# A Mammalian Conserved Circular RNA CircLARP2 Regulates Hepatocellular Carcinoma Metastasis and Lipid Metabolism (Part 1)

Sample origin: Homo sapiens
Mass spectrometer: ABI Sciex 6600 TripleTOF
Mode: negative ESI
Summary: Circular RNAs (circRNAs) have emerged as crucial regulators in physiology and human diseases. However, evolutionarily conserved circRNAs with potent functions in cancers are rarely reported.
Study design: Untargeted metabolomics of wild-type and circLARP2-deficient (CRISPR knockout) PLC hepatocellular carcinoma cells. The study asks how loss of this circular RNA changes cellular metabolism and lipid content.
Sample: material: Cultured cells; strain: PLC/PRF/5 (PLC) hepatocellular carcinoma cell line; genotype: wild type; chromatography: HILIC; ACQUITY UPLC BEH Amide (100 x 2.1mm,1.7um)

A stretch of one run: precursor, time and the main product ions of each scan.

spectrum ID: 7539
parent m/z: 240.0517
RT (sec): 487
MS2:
64.954,"25" 75.010,"25" 78.963,"25"
110.027,"100" 121.012,"25" 159.931,"25"

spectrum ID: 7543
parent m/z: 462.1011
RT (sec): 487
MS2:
78.959,"53" 96.967,"4" 96.976,"4"
115.003,"13" 115.011,"4" 128.032,"4"
147.043,"4" 148.992,"8" 158.917,"4"
210.087,"4" 254.071,"4" 256.895,"4"
272.087,"8" 306.069,"4" 314.893,"4"
314.930,"4" 364.930,"4" 364.946,"4"
426.787,"4" 444.095,"8" 444.951,"17"
462.097,"100"

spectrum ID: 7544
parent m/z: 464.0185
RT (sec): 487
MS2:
78.958,"41" 96.969,"100" 112.038,"24"
143.046,"50" 156.030,"8" 158.920,"16"
166.975,"24" 174.027,"8" 190.008,"8"
208.029,"8" 209.011,"33" 210.015,"8"
241.992,"16" 254.011,"16" 269.980,"8"
287.991,"16" 288.005,"16" 352.927,"8"
365.951,"16" 366.026,"8" 384.984,"16"
444.942,"8" 445.968,"16" 462.100,"24"

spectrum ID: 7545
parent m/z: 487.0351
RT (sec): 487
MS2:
78.959,"31" 96.969,"9" 128.035,"9"
143.043,"5" 146.045,"5" 147.979,"19"
158.918,"9" 160.930,"9" 166.975,"5"
178.933,"5" 179.957,"9" 181.966,"100"
199.068,"5" 209.002,"5" 213.939,"5"
225.046,"5" 225.082,"5" 238.885,"5"
243.062,"9" 243.099,"5" 247.012,"5"
259.009,"5" 272.964,"5" 290.948,"5"
290.967,"9" 316.041,"9" 318.875,"5"
334.041,"9" 354.082,"5" 366.018,"5"
366.034,"5" 371.151,"9" 386.971,"5"
399.993,"5" 406.999,"5" 487.039,"14"

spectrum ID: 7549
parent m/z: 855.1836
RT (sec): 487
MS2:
96.958,"1" 128.027,"1" 131.028,"1"
175.017,"2" 254.083,"1" 272.087,"1"
282.027,"1" 288.067,"1" 304.056,"1"
304.066,"1" 306.076,"2" 323.018,"1"
396.116,"1" 401.124,"2" 415.098,"1"
417.104,"1" 426.027,"1" 433.122,"2"
434.084,"1" 435.109,"4" 458.049,"1"
464.105,"1" 467.082,"1" 476.053,"1"
482.093,"1" 482.109,"1" 562.165,"1"
562.195,"1" 593.103,"1" 599.179,"7"
611.146,"7" 775.218,"44" 776.196,"1"
776.212,"3" 852.485,"1" 855.175,"100"

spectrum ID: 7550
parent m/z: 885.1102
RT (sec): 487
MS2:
407.997,"1" 426.019,"1" 435.118,"1"
482.954,"1" 538.032,"1" 750.054,"1"
775.214,"1" 775.229,"1" 798.051,"1"
798.075,"1" 805.148,"1" 855.150,"2"
867.112,"1" 882.297,"1" 885.112,"100"

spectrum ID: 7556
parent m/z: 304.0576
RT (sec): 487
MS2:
41.996,"25" 59.015,"25" 78.959,"100"
96.965,"25" 110.027,"50" 112.026,"25"
112.886,"25" 128.032,"25" 128.044,"25"
158.924,"75" 176.937,"25" 230.145,"25"

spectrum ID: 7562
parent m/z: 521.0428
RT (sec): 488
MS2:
78.959,"60" 96.972,"40" 143.041,"20"
158.918,"20" 158.931,"40" 170.030,"20"
176.933,"20" 195.042,"40" 209.001,"20"
211.002,"20" 213.046,"20" 231.051,"20"
231.066,"40" 247.039,"40" 254.939,"20"
254.952,"20" 256.897,"20" 266.030,"20"
272.080,"20" 272.966,"40" 304.052,"20"
305.013,"20" 311.025,"40" 311.037,"20"
312.941,"20" 328.035,"20" 329.041,"20"
343.001,"40" 344.033,"20" 345.024,"60"
402.002,"60" 402.997,"40" 408.014,"40"
422.930,"60" 502.879,"40" 521.041,"100"

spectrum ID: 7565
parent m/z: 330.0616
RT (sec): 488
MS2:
74.028,"31" 78.962,"93" 96.972,"100"
108.048,"16" 118.055,"79" 126.054,"16"
138.982,"16" 276.827,"16"

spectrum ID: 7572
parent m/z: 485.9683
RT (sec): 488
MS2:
78.958,"32" 80.965,"11" 96.961,"21"
96.975,"11" 128.040,"21" 143.043,"32"
143.053,"11" 158.926,"100" 160.932,"42"
176.933,"21" 178.937,"21" 179.044,"11"
181.968,"11" 184.979,"32" 199.072,"11"
210.083,"11" 212.143,"11" 238.889,"21"
254.060,"11" 272.083,"32" 274.955,"11"
275.965,"21" 290.967,"11" 300.034,"11"
300.049,"21" 304.064,"11" 306.066,"21"
306.081,"42" 332.925,"11" 369.967,"11"
385.994,"53" 387.987,"53" 406.001,"42"
467.945,"32" 467.975,"32" 485.970,"42"

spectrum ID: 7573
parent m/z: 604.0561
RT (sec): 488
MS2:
78.957,"17" 96.969,"17" 158.926,"50"
160.934,"33" 176.929,"33" 272.948,"17"
280.013,"17" 282.029,"50" 282.044,"33"
298.025,"17" 298.054,"17" 304.049,"17"
323.013,"17" 359.986,"17" 361.991,"17"
380.007,"66" 381.002,"17" 384.987,"100"
402.997,"83" 407.954,"17" 454.133,"17"
471.197,"17" 485.939,"17" 485.970,"17"
487.939,"33" 505.930,"50" 505.981,"33"
506.000,"17" 506.942,"33" 586.208,"33"
586.885,"17"

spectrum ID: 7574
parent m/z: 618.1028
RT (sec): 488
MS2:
78.959,"5" 143.043,"5" 158.922,"11"
176.935,"21" 248.102,"5" 254.977,"5"
267.008,"5" 282.022,"5" 289.019,"5"
304.973,"5" 310.109,"5" 318.875,"5"
324.060,"5" 336.882,"11" 359.976,"5"
374.059,"11" 377.969,"5" 377.999,"43"
378.997,"5" 380.007,"11" 380.032,"5"
392.057,"11" 393.991,"11" 402.989,"11"
404.022,"5" 429.023,"11" 442.001,"5"
443.098,"5" 454.010,"5" 454.034,"5"
472.036,"58" 472.070,"5" 502.907,"16"
520.878,"11" 520.910,"16" 618.099,"100"

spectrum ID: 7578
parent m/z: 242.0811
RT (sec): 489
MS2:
59.015,"81" 78.958,"100" 96.972,"3"
122.987,"2" 168.044,"8" 168.061,"2"

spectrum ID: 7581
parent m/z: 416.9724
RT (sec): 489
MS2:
78.959,"47" 96.007,"6" 96.969,"34"
109.012,"2" 110.984,"2" 111.017,"2"
113.032,"2" 115.002,"4" 127.048,"2"
128.032,"2" 131.033,"2" 131.046,"4"
136.958,"2" 138.984,"2" 150.980,"2"
158.926,"32" 164.957,"4" 176.935,"100"
177.882,"2" 185.050,"2" 210.052,"2"
228.058,"2" 282.962,"2" 298.850,"4"
300.843,"2" 300.862,"4" 318.842,"2"
318.865,"4" 318.877,"2" 318.985,"2"
319.051,"4" 380.947,"2"

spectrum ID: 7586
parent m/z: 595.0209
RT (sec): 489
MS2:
78.954,"3" 96.972,"4" 111.017,"3"
129.021,"4" 158.927,"4" 173.011,"7"
176.933,"16" 192.995,"3" 216.932,"3"
239.057,"1" 241.009,"1" 254.986,"6"
270.999,"10" 272.085,"1" 296.888,"3"
305.008,"4" 314.893,"1" 323.034,"7"
327.288,"1" 352.961,"7" 384.981,"4"
402.989,"100" 403.982,"3" 404.008,"4"
418.997,"3" 424.124,"3" 442.116,"4"
474.087,"3" 532.980,"3" 532.999,"3"
533.022,"4" 565.037,"3" 565.067,"4"
576.974,"3" 577.018,"14" 595.021,"3"

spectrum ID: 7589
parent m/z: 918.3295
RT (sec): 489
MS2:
271.099,"1" 282.032,"1" 282.044,"1"
323.018,"2" 323.034,"1" 361.970,"1"
362.013,"1" 384.973,"1" 402.969,"1"
402.997,"1" 408.006,"2" 494.048,"1"
505.990,"1" 522.046,"1" 602.013,"2"
606.075,"24" 606.113,"2" 607.047,"1"
620.012,"10" 621.006,"1" 742.205,"1"
746.276,"2" 820.894,"1" 901.289,"1"
915.429,"1" 918.327,"100"

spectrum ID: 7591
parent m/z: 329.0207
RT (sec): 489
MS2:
78.959,"80" 96.971,"100" 109.037,"20"
185.054,"20" 267.049,"20"

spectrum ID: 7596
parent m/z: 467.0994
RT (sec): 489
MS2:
74.026,"25" 78.956,"50" 96.965,"75"
96.974,"75" 128.032,"100" 129.032,"25"
141.055,"25" 143.048,"50" 154.017,"50"
175.019,"25" 176.927,"25" 181.054,"25"
184.071,"25" 185.059,"50" 194.940,"50"
197.055,"25" 236.059,"25" 254.080,"25"
271.992,"25" 367.124,"25" 401.124,"50"

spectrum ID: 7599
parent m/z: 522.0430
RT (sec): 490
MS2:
78.953,"8" 96.968,"24" 128.032,"16"
134.045,"8" 158.924,"16" 176.937,"24"
239.063,"16" 239.072,"8" 254.948,"100"
272.957,"8" 304.052,"24" 320.817,"8"
328.035,"16" 345.008,"8" 402.005,"16"
402.016,"8" 402.989,"16" 408.006,"32"
408.025,"16" 423.982,"16" 423.994,"16"
424.069,"8" 424.086,"8" 424.967,"8"
425.059,"8" 425.085,"8" 426.007,"8"
515.147,"8" 515.160,"16" 522.049,"32"

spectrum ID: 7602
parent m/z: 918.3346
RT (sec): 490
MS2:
128.036,"4" 174.972,"2" 231.032,"2"
249.055,"4" 272.962,"6" 290.965,"4"
304.061,"2" 306.071,"2" 338.036,"2"
384.984,"2" 402.972,"2" 408.003,"13"
426.016,"4" 436.823,"2" 484.951,"4"
484.970,"2" 487.979,"4" 505.971,"4"
505.990,"2" 506.012,"2" 521.988,"2"
522.030,"4" 522.046,"2" 540.055,"4"
554.105,"2" 601.975,"4" 601.996,"6"
619.977,"2" 620.001,"16" 621.016,"2"
746.299,"4" 843.288,"4" 918.339,"100"

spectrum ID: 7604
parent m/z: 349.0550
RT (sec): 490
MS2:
73.028,"25" 78.962,"100" 96.967,"100"
101.022,"25" 128.033,"25" 134.026,"25"
171.078,"25"

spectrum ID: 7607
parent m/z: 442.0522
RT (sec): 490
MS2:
74.013,"16" 78.962,"59" 96.973,"10"
114.999,"3" 128.033,"3" 134.049,"10"
145.070,"3" 150.046,"54" 151.042,"6"
158.922,"100" 174.976,"3" 176.940,"6"
192.983,"3" 195.040,"3" 230.004,"3"
259.014,"3" 272.955,"10" 290.953,"3"
327.166,"3" 339.067,"3" 339.088,"3"
344.035,"23" 346.029,"3" 357.092,"3"
371.049,"6" 408.011,"16" 408.028,"6"
409.005,"6" 419.023,"3" 419.038,"6"
424.005,"13" 426.016,"10" 426.030,"3"

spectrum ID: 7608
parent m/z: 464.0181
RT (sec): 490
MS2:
78.958,"80" 96.973,"100" 112.039,"40"
128.028,"20" 134.044,"20" 143.050,"60"
150.037,"60" 158.929,"40" 166.971,"20"
175.013,"20" 176.935,"20" 195.038,"20"
209.005,"40" 210.015,"40" 272.962,"20"
287.993,"20" 288.055,"20" 311.022,"20"
342.996,"20" 343.090,"20" 344.032,"20"
344.046,"20" 345.016,"20" 346.042,"20"
371.057,"40" 415.106,"20" 445.933,"20"

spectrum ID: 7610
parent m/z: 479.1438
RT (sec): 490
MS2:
78.958,"9" 86.027,"9" 96.965,"9"
96.972,"5" 120.008,"9" 127.048,"5"
127.086,"5" 128.036,"91" 134.027,"9"
153.071,"9" 167.075,"5" 171.072,"29"
176.935,"9" 194.946,"18" 197.049,"9"
197.065,"5" 211.071,"9" 215.061,"14"
215.073,"23" 221.053,"23" 227.045,"9"
231.047,"5" 239.061,"5" 245.059,"23"
263.068,"32" 280.020,"5" 280.039,"14"
281.037,"5" 332.084,"14" 333.096,"9"
344.100,"9" 350.103,"100" 443.142,"9"
461.119,"14" 461.143,"9" 476.074,"9"

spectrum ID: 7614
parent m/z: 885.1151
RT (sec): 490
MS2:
111.023,"1" 249.048,"1" 272.080,"1"
304.051,"1" 305.018,"1" 328.038,"1"
336.885,"1" 338.043,"1" 362.002,"3"
384.987,"2" 402.989,"25" 403.982,"1"
407.988,"2" 408.006,"2" 425.077,"2"
426.022,"2" 458.070,"1" 476.090,"1"
482.954,"5" 482.979,"2" 505.978,"1"
538.042,"2" 554.105,"1" 588.036,"1"
606.061,"1" 668.021,"1" 686.035,"12"
686.086,"2" 687.029,"1" 750.070,"1"
750.943,"1" 798.075,"2" 867.104,"2"
882.264,"1" 882.310,"2" 885.108,"100"

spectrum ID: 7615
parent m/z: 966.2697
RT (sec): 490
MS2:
78.959,"1" 179.061,"1" 323.099,"1"
361.997,"1" 402.983,"1" 426.001,"1"
482.936,"1" 540.042,"1" 605.196,"1"
665.184,"1" 665.220,"1" 686.012,"1"
686.042,"2" 687.021,"1" 707.195,"1"
707.229,"1" 707.251,"2" 749.208,"1"
749.246,"2" 767.226,"4" 767.296,"1"
768.246,"1" 783.939,"1" 885.108,"6"
885.154,"2" 885.346,"1" 885.376,"1"
886.120,"1" 948.146,"1" 948.228,"1"
948.258,"1" 948.301,"1" 963.206,"2"
963.236,"1" 966.256,"100"

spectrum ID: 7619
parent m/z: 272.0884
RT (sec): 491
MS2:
58.029,"3" 67.018,"11" 74.021,"3"
78.961,"36" 85.034,"17" 86.063,"3"
87.008,"100" 96.972,"43" 99.055,"3"
103.038,"3" 111.006,"76" 129.014,"3"
171.003,"3" 194.015,"3" 236.897,"3"

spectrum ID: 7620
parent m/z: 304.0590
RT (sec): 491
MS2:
41.996,"50" 74.000,"50" 74.026,"50"
78.957,"100" 96.967,"100" 105.992,"50"
110.023,"50" 128.032,"50" 151.051,"100"
152.073,"50" 175.017,"50"

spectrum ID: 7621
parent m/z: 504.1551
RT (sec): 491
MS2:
78.958,"50" 96.005,"25" 96.962,"25"
128.035,"25" 132.029,"25" 158.924,"100"
199.070,"50" 256.118,"25" 256.134,"25"
256.899,"25" 257.036,"25" 282.053,"25"
294.940,"50" 322.049,"25" 327.138,"25"
353.115,"25" 370.137,"50" 371.108,"75"
371.124,"100" 384.975,"25" 402.989,"25"
405.959,"25" 406.953,"50" 406.984,"75"
467.969,"50" 467.993,"25" 468.112,"25"
486.125,"50" 486.168,"25" 487.110,"25"
504.149,"25"

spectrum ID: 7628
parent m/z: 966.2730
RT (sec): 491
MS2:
78.957,"1" 96.965,"1" 119.033,"1"
179.048,"1" 179.063,"1" 323.086,"1"
323.107,"1" 341.112,"1" 402.978,"1"
402.997,"1" 404.002,"1" 482.951,"1"
503.175,"1" 605.182,"1" 633.120,"1"
665.199,"1" 665.235,"1" 686.042,"1"
707.229,"2" 708.246,"1" 749.223,"2"
750.212,"1" 767.183,"1" 767.246,"4"
767.269,"4" 768.235,"1" 865.197,"1"
869.087,"1" 948.202,"1" 948.236,"2"
963.140,"1" 963.166,"1" 963.219,"1"
966.269,"100"

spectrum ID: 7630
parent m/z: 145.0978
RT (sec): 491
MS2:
78.954,"100"

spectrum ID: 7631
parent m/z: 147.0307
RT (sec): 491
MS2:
59.018,"100"

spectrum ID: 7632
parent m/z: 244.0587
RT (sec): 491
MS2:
59.015,"5" 60.993,"61" 61.020,"2"
62.967,"2" 78.957,"100" 79.968,"1"
80.962,"4" 95.962,"46" 96.968,"40"
122.980,"4" 123.992,"10" 152.012,"6"
167.033,"7" 170.043,"1"

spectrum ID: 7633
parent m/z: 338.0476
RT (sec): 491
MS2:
59.011,"22" 78.961,"100" 95.962,"33"
96.965,"22" 96.972,"33" 111.008,"22"
123.994,"22" 128.025,"22" 128.038,"33"
143.045,"43" 152.007,"22" 167.029,"11"
168.044,"22" 171.070,"11" 185.052,"11"

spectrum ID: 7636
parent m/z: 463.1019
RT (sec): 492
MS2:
78.959,"10" 96.967,"100" 127.043,"1"
128.038,"1" 143.043,"1" 145.062,"3"
158.924,"3" 169.986,"1" 213.046,"1"
262.900,"1" 280.034,"4" 311.027,"1"
329.105,"1" 343.006,"4" 345.016,"3"
366.042,"3" 376.978,"1" 444.927,"1"

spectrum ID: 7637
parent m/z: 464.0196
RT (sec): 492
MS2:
78.958,"27" 78.969,"13" 96.971,"100"
100.004,"7" 114.052,"7" 143.048,"13"
151.981,"13" 166.966,"7" 176.933,"7"
181.964,"7" 199.979,"7" 209.004,"7"
213.034,"7" 245.018,"7" 280.039,"7"
281.037,"7" 300.080,"7" 311.032,"13"
311.045,"7" 342.993,"13" 343.011,"7"
345.008,"20" 345.029,"13" 376.983,"27"
420.195,"7" 445.956,"7"

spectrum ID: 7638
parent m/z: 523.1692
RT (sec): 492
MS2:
78.956,"16" 96.957,"31" 96.971,"62"
97.041,"16" 128.033,"100" 146.048,"62"
158.925,"16" 195.066,"16" 213.042,"16"
239.063,"31" 247.072,"47" 254.065,"16"
254.939,"31" 257.077,"31" 265.064,"16"
272.073,"16" 275.081,"47" 275.106,"16"
280.027,"31" 280.048,"16" 304.039,"16"
304.056,"62" 305.059,"16" 306.081,"31"
321.979,"16" 323.018,"16" 339.844,"16"
340.842,"31" 349.026,"31" 376.116,"31"
394.119,"31" 402.986,"31" 424.969,"47"
426.030,"31" 505.150,"31" 523.170,"62"

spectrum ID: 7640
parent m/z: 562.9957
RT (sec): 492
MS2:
78.959,"7" 78.968,"7" 96.969,"21"
111.018,"7" 128.040,"7" 158.925,"14"
176.935,"21" 194.940,"28" 194.966,"7"
238.989,"7" 241.009,"21" 272.962,"14"
274.939,"7" 280.011,"7" 290.981,"7"
305.013,"21" 305.030,"7" 323.028,"28"
338.984,"21" 384.975,"14" 384.992,"28"
402.986,"100" 403.991,"7" 444.104,"7"
476.080,"7" 518.987,"14" 519.006,"21"
527.192,"7" 543.139,"7" 545.207,"7"
562.995,"7"

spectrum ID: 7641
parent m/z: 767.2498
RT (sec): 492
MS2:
96.969,"11" 161.048,"22" 179.055,"44"
216.930,"11" 263.070,"22" 305.022,"11"
323.089,"44" 333.881,"11" 341.091,"11"
401.974,"11" 402.008,"22" 402.986,"11"
503.168,"11" 545.161,"33" 563.158,"11"
605.189,"11" 665.217,"56" 665.242,"11"
666.199,"11" 707.203,"75" 707.233,"100"
708.219,"33" 708.246,"22" 749.238,"33"

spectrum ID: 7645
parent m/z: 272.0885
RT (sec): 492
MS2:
59.016,"16" 62.964,"3" 78.958,"100"
96.972,"25" 122.980,"3" 128.033,"2"
143.041,"2" 168.044,"7" 171.003,"3"
